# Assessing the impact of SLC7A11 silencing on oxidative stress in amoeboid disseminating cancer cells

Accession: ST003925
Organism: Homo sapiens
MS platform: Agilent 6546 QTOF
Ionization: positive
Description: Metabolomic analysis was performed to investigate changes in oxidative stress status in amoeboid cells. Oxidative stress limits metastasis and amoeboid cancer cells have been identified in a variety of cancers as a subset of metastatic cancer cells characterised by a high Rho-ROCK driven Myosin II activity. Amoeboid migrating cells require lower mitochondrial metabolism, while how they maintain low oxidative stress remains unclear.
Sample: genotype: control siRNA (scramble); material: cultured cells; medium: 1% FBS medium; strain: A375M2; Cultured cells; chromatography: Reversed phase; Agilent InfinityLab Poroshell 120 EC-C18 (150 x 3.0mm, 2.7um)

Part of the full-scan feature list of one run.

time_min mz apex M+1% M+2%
7.31 124.075 1.7e4 - -
7.31 201.123 1.7e4 - -
7.31 231.097 1.7e4 - -
7.31 453.318 1.6e4 42 -
7.31 327.079 1.6e4 - -
7.31 105.044 1.4e4 - -
7.31 195.112 1.4e4 - -
7.31 118.065 1.2e4 - -
7.31 129.102 1.2e4 - -
7.31 162.066 1.1e4 - -
7.31 215.102 1.1e4 - -
7.31 137.059 1.1e4 - -
7.31 167.080 1.0e4 - -
7.31 102.055 1.0e4 - -
7.31 103.054 9.9e3 - -
7.31 157.097 9.7e3 - -
7.31 343.233 9.5e3 - -
7.31 253.079 9.4e3 - -
7.31 137.046 9.4e3 - -
7.31 304.065 9.3e3 - -
7.31 268.104 8.7e3 - -
7.31 188.091 8.6e3 - -
7.31 187.107 8.5e3 - -
7.31 116.070 8.2e3 - -
7.31 395.991 7.9e3 - -
7.31 195.074 7.7e3 - -
7.31 114.055 7.6e3 - -
7.31 360.025 7.3e3 - -
7.31 203.103 7.3e3 - -
7.31 465.318 7.2e3 - -
7.31 299.121 7.2e3 - -
7.31 186.075 7.1e3 - -
7.31 366.040 6.8e3 - -
7.31 313.136 6.8e3 - -
7.31 202.107 6.7e3 - -
7.31 862.058 6.6e3 - -
7.31 258.108 6.6e3 - -
7.31 173.092 6.5e3 - -
7.31 231.133 6.4e3 - -
7.31 254.186 6.2e3 - -
7.31 148.060 6.2e3 - -
7.31 453.171 6.2e3 - -
7.31 840.080 6.1e3 - -
7.31 150.055 5.8e3 - -
7.31 247.128 5.7e3 - -
7.31 140.070 5.7e3 - -
7.31 217.118 5.7e3 - -
7.31 158.081 5.6e3 - -
7.31 101.071 5.5e3 - -
7.31 229.154 5.4e3 - -
7.31 108.080 5.4e3 - -
7.31 370.104 5.2e3 - -
7.31 557.968 5.2e3 - -
7.31 106.065 5.1e3 - -
7.31 241.080 5.1e3 - -
7.31 250.037 5.1e3 - -
7.31 244.128 5.1e3 - -
7.31 273.139 5.0e3 - -
7.33 339.202 2.5e4 26 -
7.33 303.106 2.3e4 - -
7.33 197.128 2.0e4 - -
7.33 486.034 1.5e4 - -
7.33 183.112 1.5e4 - -
7.33 282.139 1.1e4 - -
7.33 435.208 9.7e3 - -
7.33 250.093 9.2e3 - -
7.33 190.107 8.8e3 - -
7.33 237.134 8.5e3 - -
7.33 229.118 8.3e3 - -
7.33 254.112 7.1e3 - -
7.33 298.097 5.7e3 - -
7.33 142.086 5.7e3 - -
7.33 160.096 5.3e3 - -
7.33 565.221 5.0e3 - -
7.34 457.190 7.6e3 - -
7.34 112.075 5.7e3 - -
7.36 227.121 1.0e4 - -
7.36 508.016 7.4e3 - -
7.38 176.065 1.7e4 - -
7.38 352.016 8.2e3 - -
7.38 523.980 5.1e3 - -
7.39 367.993 2.3e4 - -
7.39 316.087 2.2e4 13 -
7.39 301.143 1.7e4 20 -
7.39 310.077 1.7e4 - -
7.39 332.023 1.2e4 - -
7.39 330.035 1.2e4 27 -
7.39 277.079 1.0e4 - -
7.39 288.075 1.0e4 - -
7.39 543.957 8.7e3 - -
7.39 477.106 8.5e3 - -
7.39 200.076 8.4e3 - -
7.39 463.118 8.3e3 - -
7.39 389.976 8.2e3 - -
7.39 156.980 8.1e3 - -
7.39 441.164 7.3e3 - -
7.39 354.926 6.9e3 - -
7.39 170.057 6.5e3 - -
7.39 529.997 6.4e3 - -
7.39 376.907 6.3e3 - -
7.39 285.165 5.8e3 - -
7.39 276.095 5.7e3 - -
7.39 677.040 5.1e3 - -
7.41 154.083 2.5e4 - -
7.41 242.916 2.0e4 - -
7.41 216.054 1.7e4 - -
7.41 434.844 1.7e4 - -
7.41 499.088 1.0e4 - -
7.41 418.878 1.0e4 - -
7.41 170.049 9.8e3 - -
7.41 383.960 8.6e3 - -
7.41 332.944 8.3e3 - -
7.41 354.006 8.0e3 - -
7.41 110.975 7.0e3 - -
7.41 432.236 6.7e3 - -
7.41 565.938 6.3e3 - -
7.41 323.126 6.2e3 - -
7.41 632.789 5.8e3 - -
7.41 308.065 5.0e3 - -
7.43 654.769 5.2e3 - -
7.44 401.213 6.9e3 - -
7.44 316.113 5.7e3 - -
7.44 281.074 5.6e3 - -
7.46 355.143 1.2e4 32 -
7.46 249.134 9.8e3 - -
7.46 328.197 8.1e3 - -
7.46 213.086 6.7e3 - -
7.46 311.153 6.6e3 - -
7.46 199.070 6.5e3 - -
7.48 193.097 2.3e4 - -
7.48 239.102 1.8e4 - -
7.49 159.065 1.2e4 - -
7.49 195.075 6.4e3 - -
7.49 264.898 5.3e3 - -
7.49 358.882 4.9e3 - -
7.51 318.965 1.1e4 - -
7.53 109.005 2.3e4 - -
7.53 289.076 1.6e4 12 -
7.53 182.057 1.1e4 - -
7.53 256.165 8.7e3 - -
7.54 481.004 7.9e3 - -
7.54 190.107 6.0e3 - -
7.54 656.969 5.9e3 - -
7.56 199.116 1.8e4 17 -
7.56 459.023 1.6e4 - -
7.56 634.986 5.3e3 - -
7.59 247.084 2.3e4 - -
7.59 455.028 7.5e3 - -
7.59 249.080 6.8e3 - -
7.59 239.034 5.5e3 - -
7.61 279.072 1.2e4 21 -
7.61 374.915 9.1e3 - -
7.61 509.001 7.8e3 - -
7.61 245.123 6.9e3 - -
7.61 198.962 5.3e3 - -
7.61 212.047 5.2e3 - -
7.61 122.027 5.1e3 - -
7.63 130.050 2.5e4 - -
7.63 167.081 2.1e4 10 -
7.63 156.065 2.1e4 - -
7.63 285.081 1.6e4 - -
7.63 196.125 1.4e4 - -
7.63 110.060 1.1e4 - -
7.63 227.112 1.0e4 - -
7.63 262.164 8.5e3 - -
7.63 311.054 8.0e3 - -
7.63 269.109 7.8e3 - -
7.63 153.102 7.2e3 - -
7.64 142.086 1.0e4 - -
7.64 396.896 1.0e4 - -
7.64 662.979 4.9e3 - -
7.66 213.123 1.3e4 - -
7.66 454.180 6.8e3 - -
7.69 218.949 5.0e3 - -
7.71 173.078 7.2e3 - -
7.71 194.103 5.5e3 - -
7.73 182.057 2.2e4 - -
7.73 159.065 7.0e3 - -
7.74 160.042 6.4e3 - -
7.74 510.827 5.7e3 - -
7.76 285.021 1.4e4 22 -
7.76 446.995 6.6e3 - -
7.76 498.931 6.5e3 - -
7.76 636.946 6.5e3 - -
7.76 504.948 5.8e3 - -
7.76 103.021 4.9e3 - -
7.78 460.984 2.4e4 16 -
7.78 291.038 2.0e4 - -
7.78 264.113 1.6e4 - -
7.78 197.989 1.1e4 - -
7.78 482.965 1.0e4 - -
7.78 330.128 8.1e3 - -
7.78 169.133 6.7e3 - -
7.78 296.121 5.9e3 - -
7.79 487.018 1.5e4 - -
7.79 317.071 1.2e4 - -
7.79 311.055 1.1e4 - -
7.79 497.167 9.0e3 - -
7.79 255.108 9.0e3 - -
7.79 186.058 7.2e3 - -
7.79 256.114 6.1e3 - -
7.79 662.980 6.1e3 - -
7.79 322.136 5.6e3 - -
7.79 352.111 5.0e3 - -
7.81 508.999 7.7e3 - -
7.83 304.299 8.3e3 - -
7.84 253.115 2.1e4 20 -
7.84 160.076 1.6e4 - -
7.84 209.127 1.4e4 - -
7.84 273.030 1.0e4 - -
7.84 127.072 5.5e3 - -
7.86 414.840 1.3e4 - -
7.86 590.802 8.3e3 - -
7.86 200.937 5.8e3 - -
7.86 314.878 5.0e3 - -
7.88 110.026 2.4e4 - -
7.88 140.950 1.2e4 - -
7.88 448.985 5.2e3 - -
7.88 590.805 5.2e3 - -
7.89 136.931 8.3e3 - -
7.89 282.892 7.7e3 - -
7.89 491.123 7.6e3 24 -
7.89 127.062 7.1e3 - -
7.91 295.126 1.3e4 - -
7.91 440.861 6.3e3 - -
7.91 286.176 5.4e3 - -
7.93 214.927 1.6e4 - -
7.93 117.931 1.2e4 - -
7.93 200.091 5.9e3 - -
7.93 118.086 5.5e3 - -
7.94 196.916 1.2e4 - -
7.94 169.097 8.9e3 - -
7.94 226.897 5.5e3 - -
7.94 410.818 5.2e3 - -
7.96 450.810 1.1e4 - -
7.96 304.887 7.3e3 - -
7.96 176.980 6.1e3 - -
7.96 436.821 4.9e3 - -
7.98 428.828 2.4e4 - -
7.98 146.972 1.9e4 - -
7.98 278.906 1.5e4 - -
7.98 298.870 1.5e4 - -
7.98 104.950 9.7e3 - -
7.98 103.955 9.6e3 - -
7.98 134.099 7.8e3 - -
7.98 148.971 6.5e3 - -
7.98 207.923 5.4e3 - -
7.98 376.907 5.3e3 - -
7.99 116.941 2.6e4 - -
7.99 258.882 9.3e3 - -
7.99 109.943 9.0e3 - -
7.99 116.089 8.9e3 - -
7.99 626.772 6.3e3 - -
8.01 302.891 1.9e4 - -
8.01 200.929 1.6e4 - -
8.01 218.889 1.0e4 - -
8.01 126.936 7.7e3 - -
8.03 264.145 2.1e4 16 -
8.03 239.967 1.1e4 - -
8.03 380.868 8.1e3 - -
8.03 218.054 7.6e3 - -
8.03 325.186 5.9e3 - -
8.04 236.910 5.8e3 - -
8.08 285.082 1.2e4 26 -
8.08 198.918 5.4e3 - -
8.08 186.112 5.0e3 - -
8.09 610.807 7.8e3 - -
8.11 485.357 9.8e3 28 -
8.11 477.010 6.5e3 - -
8.13 165.031 1.4e4 - -
8.13 468.280 9.5e3 34 -
8.13 364.019 8.8e3 35 -
8.13 593.906 5.3e3 - -
8.13 196.073 5.3e3 - -
8.14 188.068 2.6e4 14 -
8.14 213.123 2.1e4 - -
8.14 401.977 1.8e4 15 -
8.14 204.033 1.5e4 - -
8.14 142.086 1.4e4 - -
8.14 578.364 1.2e4 52 -
8.14 196.125 1.2e4 - -
8.14 455.028 1.1e4 22 -
8.14 366.008 1.1e4 - -
8.14 169.133 1.0e4 - -
8.14 369.111 9.2e3 - -
8.14 417.944 8.9e3 - -
8.14 423.960 8.1e3 - -
8.14 109.005 7.6e3 - -
8.14 418.878 7.5e3 - -
8.14 396.886 7.1e3 - -
8.14 279.074 7.0e3 - -
8.14 313.222 6.8e3 - -
8.14 148.075 6.7e3 - -
8.14 104.049 6.6e3 - -
8.14 234.061 6.5e3 - -
8.14 465.163 6.3e3 - -
8.14 331.164 5.8e3 - -
8.14 387.990 5.7e3 - -
8.14 555.960 5.6e3 - -
8.14 577.933 5.0e3 - -
8.14 567.055 5.0e3 - -
8.16 210.050 1.9e4 - -
8.16 167.081 1.6e4 - -
8.16 374.916 9.9e3 - -
8.16 245.185 8.7e3 - -
8.16 577.941 7.3e3 - -
8.16 117.057 6.8e3 - -
8.16 250.038 6.3e3 - -
8.16 386.000 6.2e3 - -
8.16 106.065 5.1e3 - -
8.18 449.223 6.5e3 - -
8.18 545.949 5.1e3 - -
8.23 423.143 1.0e4 - -
8.23 116.034 8.2e3 - -
8.23 261.090 6.8e3 - -
8.23 647.937 6.6e3 - -
8.23 101.038 6.2e3 - -
8.23 200.059 5.2e3 - -
8.23 407.166 5.1e3 - -
8.24 456.009 2.5e4 14 -
8.24 124.075 2.1e4 - -
8.24 477.174 2.1e4 26 -
8.24 174.149 1.5e4 - -
8.24 128.002 1.5e4 - -
8.24 483.191 1.5e4 - -
8.24 242.084 1.3e4 - -
8.24 609.991 1.3e4 - -
8.24 224.089 1.3e4 - -
8.24 418.051 1.2e4 33 -
8.24 420.039 1.2e4 - -
8.24 631.969 1.1e4 - -
8.24 471.975 1.1e4 - -
8.24 462.025 8.0e3 - -
8.24 256.154 7.8e3 - -
8.24 653.136 7.6e3 - -
8.24 477.991 7.4e3 - -
8.24 160.096 7.3e3 - -
8.24 653.953 7.2e3 - -
8.24 675.116 5.9e3 - -
8.24 418.063 5.7e3 - -
8.24 153.052 5.3e3 - -
8.24 156.102 5.0e3 - -
8.26 343.986 1.2e4 - -
8.26 440.044 7.8e3 - -
8.26 228.120 7.6e3 - -
8.26 227.100 7.4e3 - -
8.26 357.976 5.3e3 - -
8.26 112.075 5.1e3 - -
8.26 442.021 5.0e3 - -
8.28 204.038 1.3e4 - -
8.28 100.075 1.1e4 - -
8.28 490.159 9.1e3 - -
8.28 521.334 8.0e3 - -
8.28 231.083 7.6e3 - -
8.28 277.124 5.9e3 - -
8.28 269.110 5.9e3 - -
8.29 477.101 2.1e4 - -
8.29 653.063 1.6e4 - -
8.29 102.091 1.6e4 - -
8.29 669.029 1.5e4 - -
8.29 302.195 9.8e3 - -
8.29 844.989 8.4e3 - -
8.29 655.039 8.2e3 - -
8.29 112.038 5.8e3 - -
8.31 631.074 1.7e4 - -
8.31 690.195 1.7e4 - -
8.31 823.011 1.3e4 40 -
8.31 909.229 1.2e4 - -
8.31 1085.190 1.2e4 - -
8.31 211.144 1.2e4 - -
8.31 1217.203 5.2e3 - -
8.33 1043.231 9.5e3 43 -
8.33 1081.178 6.5e3 - -
8.33 433.038 5.0e3 - -
8.34 433.384 2.5e4 - -
8.34 866.330 1.7e4 - -
8.34 142.032 1.5e4 - -
8.34 153.065 8.4e3 - -
8.34 332.108 8.1e3 - -
8.34 1514.983 7.7e3 - -
8.34 112.021 7.3e3 - -
8.34 372.107 6.7e3 - -
8.36 376.116 2.7e4 - -
8.36 267.090 1.4e4 - -
8.36 433.461 1.2e4 - -
8.36 202.082 1.1e4 - -
8.36 1511.307 1.1e4 66 40
8.36 247.074 1.0e4 - -
8.36 107.060 8.3e3 - -
8.36 1386.877 6.9e3 - -
8.36 1317.369 6.6e3 - -
8.36 102.054 5.8e3 - -
8.36 398.098 5.8e3 - -
8.36 433.553 5.6e3 - -
8.36 1613.430 5.3e3 59 -
8.36 185.045 5.1e3 - -
8.38 465.317 1.6e4 - -
8.38 199.071 1.3e4 - -
8.38 269.056 1.2e4 - -
8.38 905.216 1.1e4 59 -
